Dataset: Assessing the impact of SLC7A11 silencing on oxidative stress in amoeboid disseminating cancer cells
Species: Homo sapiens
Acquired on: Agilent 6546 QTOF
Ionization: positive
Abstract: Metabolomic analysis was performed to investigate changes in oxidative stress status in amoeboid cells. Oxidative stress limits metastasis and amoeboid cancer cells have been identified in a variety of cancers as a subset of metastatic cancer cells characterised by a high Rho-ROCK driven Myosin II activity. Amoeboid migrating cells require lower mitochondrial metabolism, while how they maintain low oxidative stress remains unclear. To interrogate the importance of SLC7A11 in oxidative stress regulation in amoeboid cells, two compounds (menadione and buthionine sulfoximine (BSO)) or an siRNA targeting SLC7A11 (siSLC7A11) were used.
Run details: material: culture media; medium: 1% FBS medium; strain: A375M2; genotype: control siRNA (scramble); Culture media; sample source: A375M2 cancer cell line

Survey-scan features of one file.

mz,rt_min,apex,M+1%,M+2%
470.101,4.23,1.0e4,-,-
694.157,4.23,9.8e3,-,-
106.028,4.23,9.7e3,-,-
706.089,4.23,8.6e3,-,-
486.155,4.23,6.6e3,-,-
166.071,4.23,6.4e3,-,-
524.114,4.23,6.0e3,-,-
908.165,4.23,5.8e3,-,-
700.077,4.23,5.3e3,-,-
274.090,4.24,2.2e4,-,-
105.000,4.24,1.8e4,-,-
572.056,4.24,8.6e3,-,-
238.069,4.24,6.1e3,-,-
136.075,4.24,5.7e3,-,-
364.053,4.24,5.4e3,-,-
444.988,4.26,3.3e4,22,-
314.083,4.26,2.3e4,-,-
637.013,4.26,2.2e4,-,-
258.979,4.26,1.9e4,-,-
615.032,4.26,1.8e4,-,-
412.958,4.26,1.8e4,-,-
665.011,4.26,1.8e4,30,-
658.995,4.26,1.8e4,19,-
202.179,4.26,1.8e4,-,-
429.011,4.26,1.5e4,-,-
294.099,4.26,1.4e4,-,-
643.026,4.26,1.3e4,-,-
109.052,4.26,1.3e4,-,-
620.950,4.26,1.3e4,-,-
851.021,4.26,1.1e4,-,-
873.002,4.26,1.1e4,-,-
857.035,4.26,9.9e3,-,-
252.970,4.26,8.9e3,-,-
111.007,4.26,8.7e3,-,-
466.973,4.26,8.5e3,-,-
834.957,4.26,7.4e3,-,-
105.036,4.26,7.2e3,-,-
840.971,4.26,7.1e3,-,-
1087.011,4.26,7.0e3,-,-
680.978,4.26,6.5e3,-,-
626.966,4.26,6.5e3,-,-
866.986,4.26,6.0e3,-,-
894.985,4.26,5.8e3,-,-
1070.945,4.26,5.5e3,-,-
137.046,4.28,3.3e4,-,-
122.059,4.28,2.7e4,-,-
428.925,4.28,2.7e4,12,-
552.048,4.28,2.4e4,-,-
434.941,4.28,2.3e4,15,-
153.081,4.28,2.3e4,15,-
407.029,4.28,2.3e4,21,-
108.044,4.28,1.8e4,-,-
407.041,4.28,1.7e4,-,-
456.923,4.28,1.6e4,-,-
158.128,4.28,1.6e4,-,-
153.039,4.28,1.5e4,-,-
132.987,4.28,1.5e4,-,-
110.034,4.28,1.4e4,-,-
642.931,4.28,1.3e4,-,-
648.947,4.28,1.1e4,-,-
879.017,4.28,9.2e3,35,-
258.027,4.28,8.4e3,-,-
856.938,4.28,8.4e3,-,-
686.992,4.28,7.6e3,-,-
670.926,4.28,7.3e3,-,-
862.954,4.28,6.7e3,-,-
878.921,4.28,6.5e3,-,-
124.990,4.28,6.3e3,-,-
473.086,4.29,3.5e4,30,18
344.044,4.29,3.0e4,23,11
245.148,4.29,2.6e4,12,-
284.006,4.29,1.2e4,-,-
256.011,4.29,1.1e4,-,-
450.907,4.29,9.3e3,-,-
557.965,4.29,9.2e3,-,-
618.105,4.29,8.9e3,-,-
390.965,4.29,8.8e3,-,-
230.989,4.29,8.8e3,-,-
413.047,4.29,8.8e3,-,-
664.914,4.29,7.6e3,-,-
230.980,4.29,7.4e3,-,-
248.148,4.29,6.4e3,-,-
103.058,4.29,6.1e3,-,-
626.868,4.29,6.0e3,-,-
535.984,4.29,5.8e3,-,-
446.087,4.29,5.7e3,-,-
202.118,4.29,5.3e3,-,-
241.153,4.31,2.9e4,18,-
138.065,4.31,9.4e3,-,-
382.003,4.31,9.3e3,-,-
511.044,4.31,8.9e3,-,-
670.832,4.31,5.2e3,-,-
251.033,4.33,3.0e4,14,-
281.072,4.33,1.2e4,-,-
359.931,4.33,8.1e3,-,-
304.184,4.33,8.0e3,-,-
267.004,4.33,6.2e3,-,-
198.961,4.33,5.6e3,-,-
189.050,4.34,2.3e4,-,-
235.055,4.34,2.1e4,28,-
459.012,4.34,1.9e4,17,-
442.051,4.34,1.4e4,20,-
253.065,4.34,1.4e4,23,-
213.543,4.34,1.3e4,-,-
313.010,4.34,1.3e4,-,-
273.050,4.34,1.1e4,-,-
464.026,4.34,6.5e3,-,-
131.060,4.34,6.4e3,-,-
325.036,4.36,3.1e4,14,-
448.060,4.36,2.5e4,15,-
281.060,4.36,2.5e4,27,20
539.143,4.36,2.2e4,41,31
319.019,4.36,1.9e4,22,-
112.086,4.36,1.4e4,-,-
282.154,4.36,1.1e4,-,-
295.031,4.36,1.0e4,-,-
251.068,4.36,1.0e4,-,-
432.083,4.36,9.3e3,42,-
470.042,4.36,8.8e3,-,-
300.412,4.36,7.0e3,-,-
301.030,4.36,6.2e3,-,-
639.989,4.36,5.9e3,-,-
621.065,4.36,5.9e3,-,-
480.994,4.36,5.4e3,-,-
116.070,4.38,2.1e4,-,-
516.964,4.38,1.4e4,-,-
196.124,4.38,1.3e4,-,-
476.060,4.38,1.2e4,-,-
114.102,4.38,1.1e4,-,-
387.922,4.38,1.1e4,-,-
240.133,4.38,9.4e3,-,-
686.908,4.38,6.8e3,-,-
585.867,4.38,6.6e3,-,-
205.027,4.38,5.8e3,-,-
418.056,4.38,5.6e3,-,-
300.475,4.38,5.4e3,-,-
430.072,4.38,5.4e3,-,-
494.982,4.39,3.5e4,14,-
175.118,4.39,3.1e4,-,-
327.981,4.39,1.9e4,21,32
213.122,4.39,1.7e4,17,-
142.085,4.39,1.5e4,18,-
167.080,4.39,1.5e4,-,-
224.102,4.39,1.5e4,-,-
599.322,4.39,1.5e4,34,-
254.159,4.39,1.2e4,25,-
169.132,4.39,1.1e4,-,-
538.946,4.39,9.5e3,-,-
155.973,4.39,5.4e3,-,-
100.075,4.39,5.2e3,-,-
365.940,4.41,2.5e4,-,-
174.110,4.41,2.3e4,-,-
327.065,4.41,2.1e4,28,19
344.128,4.41,2.0e4,18,-
173.091,4.41,2.0e4,-,-
127.086,4.41,1.4e4,-,-
457.023,4.41,1.3e4,-,-
156.092,4.41,1.1e4,-,-
393.939,4.41,8.7e3,-,-
401.007,4.41,8.3e3,-,-
510.947,4.41,7.6e3,-,-
239.149,4.41,7.5e3,-,-
304.136,4.41,7.1e3,-,-
300.435,4.41,6.5e3,-,-
300.455,4.41,6.4e3,-,-
223.077,4.41,5.7e3,-,-
371.957,4.41,5.6e3,-,-
563.883,4.41,5.5e3,-,-
544.961,4.41,5.3e3,-,-
497.116,4.43,2.7e4,28,-
519.921,4.43,1.3e4,-,-
352.097,4.43,1.2e4,-,-
199.070,4.43,1.0e4,-,-
127.049,4.43,9.5e3,-,-
110.059,4.43,8.7e3,-,-
106.013,4.43,8.4e3,-,-
317.035,4.43,7.5e3,-,-
153.101,4.43,7.3e3,-,-
396.073,4.43,7.0e3,-,-
417.243,4.43,6.8e3,-,-
349.963,4.43,6.7e3,-,-
541.079,4.43,6.2e3,-,-
481.137,4.43,5.8e3,-,-
239.032,4.44,2.1e4,14,-
436.976,4.44,1.8e4,-,-
124.023,4.44,1.5e4,-,-
381.906,4.44,1.5e4,-,-
100.038,4.44,1.0e4,-,-
343.042,4.44,8.7e3,-,-
374.079,4.44,8.2e3,-,-
541.902,4.44,8.1e3,-,-
390.056,4.46,1.2e4,18,-
258.027,4.46,9.6e3,-,-
198.023,4.46,9.4e3,-,-
439.111,4.46,8.2e3,-,-
152.018,4.46,7.2e3,-,-
581.982,4.46,6.4e3,-,-
566.007,4.46,5.4e3,-,-
557.868,4.46,5.3e3,-,-
214.001,4.48,1.4e4,-,-
